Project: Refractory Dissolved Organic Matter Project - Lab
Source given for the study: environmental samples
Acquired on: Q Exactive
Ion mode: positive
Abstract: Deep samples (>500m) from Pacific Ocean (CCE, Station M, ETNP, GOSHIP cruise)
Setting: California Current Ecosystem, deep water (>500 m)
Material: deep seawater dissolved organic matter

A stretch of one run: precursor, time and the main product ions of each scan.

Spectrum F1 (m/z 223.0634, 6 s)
MZ, RelativeIntensity
60.035, 6
60.059, 7
68.898, 7
106.147, 7
127.125, 8
127.891, 7
149.095, 8
163.038, 9
163.075, 15
169.189, 8
177.091, 13
177.804, 8
181.086, 12
191.071, 7
205.085, 11
207.032, 13
223.061, 100

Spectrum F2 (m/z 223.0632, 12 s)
MZ, RelativeIntensity
66.886, 8
109.064, 8
115.105, 8
135.079, 8
139.038, 8
149.095, 8
163.038, 13
163.074, 13
177.090, 14
205.084, 14
205.120, 9
207.029, 9
223.061, 100

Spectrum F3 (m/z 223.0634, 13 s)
MZ, RelativeIntensity
118.028, 7
121.153, 9
135.080, 8
163.074, 16
163.112, 9
177.090, 18
205.085, 15
214.116, 9
223.061, 100

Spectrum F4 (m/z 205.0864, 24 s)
MZ, RelativeIntensity
65.957, 5
67.993, 5
97.120, 5
98.049, 5
120.087, 5
127.126, 6
133.064, 5
143.138, 5
159.079, 13
159.115, 11
161.058, 5
163.074, 14
177.053, 11
177.090, 15
187.074, 16
187.110, 11
192.971, 5
205.084, 100

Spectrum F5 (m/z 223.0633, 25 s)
MZ, RelativeIntensity
59.090, 5
63.967, 5
69.919, 6
71.971, 5
79.989, 6
84.020, 6
91.110, 6
113.984, 5
177.054, 13
177.091, 19
178.907, 6
205.086, 9
223.062, 100

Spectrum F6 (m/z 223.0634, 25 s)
MZ, RelativeIntensity
65.082, 7
69.009, 7
78.872, 6
97.918, 6
112.984, 7
123.079, 8
135.079, 11
141.115, 6
146.152, 6
148.847, 8
153.053, 11
163.038, 13
163.075, 15
177.054, 14
177.090, 10
181.084, 13
205.049, 8
205.084, 14
223.061, 100

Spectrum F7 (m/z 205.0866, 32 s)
MZ, RelativeIntensity
65.982, 5
74.935, 4
101.137, 4
123.079, 4
132.048, 4
145.100, 5
149.061, 5
149.131, 8
159.079, 10
159.115, 7
160.057, 5
163.074, 11
177.054, 12
177.090, 10
177.127, 4
187.074, 9
196.054, 4
205.084, 100

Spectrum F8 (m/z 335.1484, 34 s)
MZ, RelativeIntensity
50.077, 2
66.951, 1
90.976, 100
98.101, 2
109.926, 1
138.148, 2
150.931, 2
204.955, 2
214.888, 2
220.934, 10
222.960, 5
224.028, 2
234.960, 7
238.945, 4
256.957, 2
278.919, 3
284.943, 52
290.919, 5
296.927, 15
303.122, 2
304.863, 2
308.896, 4
308.928, 36
314.939, 57
324.926, 2
326.936, 8
331.944, 5
332.894, 3
332.949, 18
335.147, 24

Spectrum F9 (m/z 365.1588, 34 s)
MZ, RelativeIntensity
50.922, 2
58.069, 2
90.976, 7
134.039, 2
149.873, 2
158.186, 2
158.963, 2
164.920, 6
166.916, 6
184.940, 2
228.944, 100
246.896, 2
246.957, 4
257.846, 2
268.937, 15
268.959, 2
296.883, 6
296.932, 28
314.930, 5
321.132, 3
347.146, 2
351.872, 2
365.157, 32

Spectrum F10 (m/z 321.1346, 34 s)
MZ, RelativeIntensity
61.051, 4
80.947, 6
90.976, 55
126.895, 4
184.940, 4
194.943, 6
204.956, 8
206.953, 6
270.930, 10
294.949, 6
300.958, 6
303.122, 4
306.935, 9
316.823, 4
321.132, 100

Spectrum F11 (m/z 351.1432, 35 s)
MZ, RelativeIntensity
50.929, 3
57.089, 3
63.015, 3
63.945, 3
80.919, 3
80.947, 32
90.976, 16
112.052, 4
156.200, 3
159.856, 4
164.920, 100
200.865, 4
222.879, 19
222.941, 6
224.875, 26
224.957, 14
228.945, 11
258.114, 4
260.935, 3
288.918, 4
296.933, 7
300.928, 18
310.943, 6
351.142, 67

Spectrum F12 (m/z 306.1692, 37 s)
MZ, RelativeIntensity
306.102, 3
306.135, 38
306.171, 100
306.207, 30

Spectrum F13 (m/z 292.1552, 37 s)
MZ, RelativeIntensity
291.136, 3
291.172, 4
291.207, 1
292.030, 2
292.117, 25
292.154, 100
292.185, 70

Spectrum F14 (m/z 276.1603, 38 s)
MZ, RelativeIntensity
275.138, 1
275.174, 1
276.098, 4
276.121, 34
276.158, 100
276.194, 23

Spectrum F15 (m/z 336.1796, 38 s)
MZ, RelativeIntensity
318.172, 1
336.180, 100

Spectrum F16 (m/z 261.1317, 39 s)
MZ, RelativeIntensity
261.130, 100
261.159, 4
261.193, 4

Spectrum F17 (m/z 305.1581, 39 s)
MZ, RelativeIntensity
304.154, 1
304.190, 1
305.156, 100
305.187, 7
305.223, 3

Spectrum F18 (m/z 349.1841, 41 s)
MZ, RelativeIntensity
303.094, 1
303.131, 1
305.151, 1
317.113, 1
331.089, 1
331.128, 2
331.162, 1
332.112, 1
349.181, 100

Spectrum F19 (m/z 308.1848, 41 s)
MZ, RelativeIntensity
178.158, 1
262.105, 1
264.196, 1
290.099, 1
290.137, 2
290.180, 1
308.186, 100

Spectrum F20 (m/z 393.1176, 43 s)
MZ, RelativeIntensity
66.917, 3
77.054, 4
102.978, 3
106.976, 2
116.034, 2
134.176, 3
149.113, 2
203.105, 3
217.099, 3
241.123, 3
259.956, 3
273.111, 3
285.112, 4
287.092, 4
301.109, 5
315.098, 3
319.123, 5
329.111, 7
331.123, 7
347.081, 3
347.122, 13
348.110, 3
348.147, 3
349.136, 5
357.108, 5
375.072, 5
375.118, 24
375.157, 6
376.104, 3
393.121, 100

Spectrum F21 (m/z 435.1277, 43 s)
MZ, RelativeIntensity
61.001, 19
70.876, 19
98.984, 38
129.966, 20
167.070, 23
194.964, 20
225.090, 24
321.966, 23
325.106, 19
327.136, 22
334.715, 24
344.086, 21
353.106, 25
365.793, 20
371.120, 50
373.090, 29
373.129, 43
389.093, 31
389.136, 60
391.140, 54
399.116, 30
406.946, 21
417.122, 100

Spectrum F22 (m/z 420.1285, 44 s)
MZ, RelativeIntensity
60.080, 20
107.998, 22
124.844, 20
127.070, 25
269.117, 21
301.107, 23
305.806, 21
315.124, 22
329.102, 33
357.102, 40
357.140, 35
375.115, 61
377.087, 24
377.128, 25
385.096, 24
393.087, 25
403.104, 100

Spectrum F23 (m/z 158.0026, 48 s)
MZ, RelativeIntensity
78.997, 2
97.007, 19
106.991, 21
120.023, 2
125.002, 100
130.007, 5
143.013, 1
148.018, 6
152.997, 1
158.002, 9

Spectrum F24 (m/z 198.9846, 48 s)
MZ, RelativeIntensity
67.083, 1
75.931, 1
120.924, 1
139.074, 1
157.100, 2
168.974, 15
171.022, 2
171.080, 4
173.038, 2
174.984, 5
184.968, 100
187.053, 6
189.032, 6
193.064, 5
193.170, 1
198.984, 99

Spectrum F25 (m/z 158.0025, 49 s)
MZ, RelativeIntensity
78.996, 2
97.007, 18
106.991, 21
120.023, 2
125.002, 100
130.007, 5
143.013, 2
148.018, 7
149.038, 1
152.997, 1
158.002, 9

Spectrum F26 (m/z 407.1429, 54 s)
MZ, RelativeIntensity
62.939, 3
84.935, 3
111.878, 3
153.055, 3
216.970, 5
217.069, 5
219.982, 3
236.196, 3
269.115, 3
274.105, 4
301.112, 5
317.072, 5
335.079, 3
343.093, 6
343.126, 5
345.106, 8
347.086, 5
347.124, 7
361.102, 9
361.140, 13
362.091, 5
362.128, 4
363.117, 8
363.159, 6
371.089, 5
371.125, 9
375.121, 3
379.009, 3
379.117, 3
389.089, 18
389.135, 29
389.172, 4
407.145, 100

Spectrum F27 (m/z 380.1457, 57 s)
MZ, RelativeIntensity
133.889, 5
152.032, 4
189.067, 4
198.073, 5
203.101, 7
206.760, 5
217.085, 4
219.098, 5
270.076, 4
273.191, 4
274.108, 8
289.076, 6
291.133, 12
293.111, 7
300.082, 5
303.095, 8
308.110, 6
317.075, 8
317.111, 25
318.095, 5
319.086, 5
319.125, 13
320.110, 5
321.107, 14
335.085, 20
335.122, 44
336.108, 14
337.139, 10
345.105, 25
346.092, 5
353.095, 8
353.134, 5
363.080, 24
363.117, 100
363.156, 19
364.105, 12

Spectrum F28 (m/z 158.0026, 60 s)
MZ, RelativeIntensity
78.997, 1
97.007, 19
106.991, 21
120.023, 2
125.002, 100
130.007, 5
143.013, 2
148.018, 8
152.997, 1
158.002, 9

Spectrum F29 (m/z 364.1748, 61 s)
MZ, RelativeIntensity
108.088, 5
154.048, 9
187.073, 6
206.079, 5
259.094, 6
273.076, 6
275.102, 9
277.117, 9
291.096, 11
301.114, 13
302.101, 9
303.095, 8
303.132, 12
304.119, 10
305.076, 8
305.111, 16
316.136, 11
319.091, 31
319.126, 42
320.114, 11
321.106, 12
321.146, 17
323.087, 6
323.124, 10
329.075, 10
329.113, 14
330.098, 6
333.165, 10
337.104, 17
337.142, 8
347.086, 40
347.123, 100
347.158, 12
347.199, 7
348.070, 7
348.111, 18

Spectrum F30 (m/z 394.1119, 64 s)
MZ, RelativeIntensity
89.060, 6
99.057, 6
117.919, 7
119.987, 7
128.975, 7
154.048, 6
156.029, 6
208.104, 6
247.073, 6
262.108, 8
287.097, 10
303.094, 13
305.114, 13
307.130, 11
317.111, 12
321.108, 12
331.091, 21
331.123, 28
332.116, 12
333.101, 7
335.085, 8
335.123, 26
338.276, 6
349.103, 40
349.133, 31
350.087, 10
351.114, 14
351.157, 13
353.099, 7
359.085, 19
359.124, 28
363.120, 10
367.112, 13
377.096, 70
377.134, 100
378.123, 13

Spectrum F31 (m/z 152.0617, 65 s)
MZ, RelativeIntensity
83.049, 1
110.059, 2
124.075, 1
134.059, 1
152.061, 100

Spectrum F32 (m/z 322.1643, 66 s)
MZ, RelativeIntensity
95.017, 4
110.059, 4
149.995, 4
155.051, 5
165.089, 5
173.095, 5
189.089, 4
206.080, 6
232.095, 6
233.127, 5
234.075, 6
234.111, 8
241.098, 4
249.088, 6
249.125, 5
259.105, 11
260.092, 8
261.122, 12
262.107, 11
263.101, 14
264.082, 7
277.082, 16
277.118, 42
278.102, 12
279.133, 20
281.113, 11
282.791, 5
287.101, 14
288.088, 7
291.097, 13
295.094, 6
295.128, 9
305.077, 12
305.113, 100
305.148, 23
306.096, 26

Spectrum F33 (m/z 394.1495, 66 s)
MZ, RelativeIntensity
99.937, 7
212.036, 7
217.085, 7
241.025, 7
257.078, 8
289.109, 7
291.133, 10
303.092, 14
305.112, 7
307.128, 16
317.110, 7
321.057, 8
321.108, 15
331.089, 25
331.127, 29
333.108, 8
333.145, 13
334.093, 11
335.086, 19
335.122, 21
349.101, 52
349.139, 39
350.123, 13
351.117, 11
351.155, 12
356.191, 7
359.084, 23
359.120, 26
359.163, 8
367.068, 7
367.111, 17
369.359, 7
377.094, 77
377.133, 100
377.168, 11
378.122, 14

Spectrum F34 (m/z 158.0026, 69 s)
MZ, RelativeIntensity
78.996, 1
97.007, 19
106.991, 20
120.023, 2
125.002, 100
130.007, 5
143.013, 2
148.018, 8
149.038, 1
152.997, 1
158.002, 10

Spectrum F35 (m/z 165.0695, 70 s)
MZ, RelativeIntensity
109.064, 1
119.084, 1
123.080, 1
137.058, 1
137.095, 1
147.079, 1
165.069, 100

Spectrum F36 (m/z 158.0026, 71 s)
MZ, RelativeIntensity
78.996, 1
97.007, 20
106.991, 19
120.023, 2
125.002, 100
130.007, 5
143.013, 2
148.018, 8
149.038, 2
152.997, 1
158.002, 10

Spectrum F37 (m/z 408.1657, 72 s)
MZ, RelativeIntensity
73.006, 8
121.954, 9
136.154, 9
182.846, 8
208.117, 12
215.104, 8
225.091, 9
239.193, 8
241.026, 9
246.114, 7
299.094, 11
299.714, 9
317.111, 9
317.366, 10
319.129, 17
331.093, 17
335.089, 8
335.126, 20
345.108, 53
345.144, 13
346.092, 15
347.124, 22
348.109, 15
349.104, 21
349.264, 10
363.116, 66
364.105, 18
365.090, 17
365.134, 17
373.104, 29
373.140, 17
374.093, 16
377.135, 13
391.109, 100
391.156, 46

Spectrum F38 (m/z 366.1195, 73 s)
MZ, RelativeIntensity
154.050, 6
168.066, 6
223.061, 6
232.097, 9
233.096, 7
236.091, 10
243.100, 7
250.107, 9
275.100, 19
277.118, 12
278.102, 11
287.102, 7
288.087, 12
289.083, 7
293.114, 13
303.097, 31
303.135, 12
304.081, 10
304.117, 7
305.114, 20
307.093, 25
307.128, 14
321.108, 73
321.145, 21
322.093, 16
322.132, 12
323.123, 16
331.092, 27
331.130, 15
332.078, 6
332.114, 9
339.119, 22
349.104, 100
349.141, 72
350.089, 19
350.127, 14

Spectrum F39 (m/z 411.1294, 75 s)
MZ, RelativeIntensity
64.051, 10
64.934, 9
75.077, 9
99.082, 9
114.867, 10
168.796, 8
201.146, 9
217.085, 9
220.061, 10
239.107, 13
243.266, 8
288.089, 9
301.114, 9
311.122, 9
319.089, 15
329.064, 12
331.129, 15
333.074, 9
333.111, 10
337.103, 8
347.085, 16
347.126, 35
348.109, 9
349.097, 14
349.136, 10
350.125, 18
351.080, 11
351.120, 26
351.156, 9
365.096, 30
365.136, 43
367.112, 9
375.119, 34
383.102, 10
393.091, 34
393.131, 100

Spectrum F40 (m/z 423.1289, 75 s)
MZ, RelativeIntensity
54.981, 5
72.975, 5
108.032, 5
146.852, 6
190.088, 8
196.210, 5
203.067, 5
237.090, 5
245.078, 5
313.112, 7
317.100, 5
327.125, 5
331.084, 9
331.124, 7
333.107, 10
344.080, 5
349.097, 9
349.139, 6
359.084, 12
359.123, 17
360.109, 6
361.099, 6
361.140, 14
363.121, 17
363.157, 5
377.096, 13
377.134, 25
379.109, 7
379.149, 12
387.081, 10
387.120, 16
387.155, 9
388.111, 5
405.089, 14
405.127, 51
423.135, 100
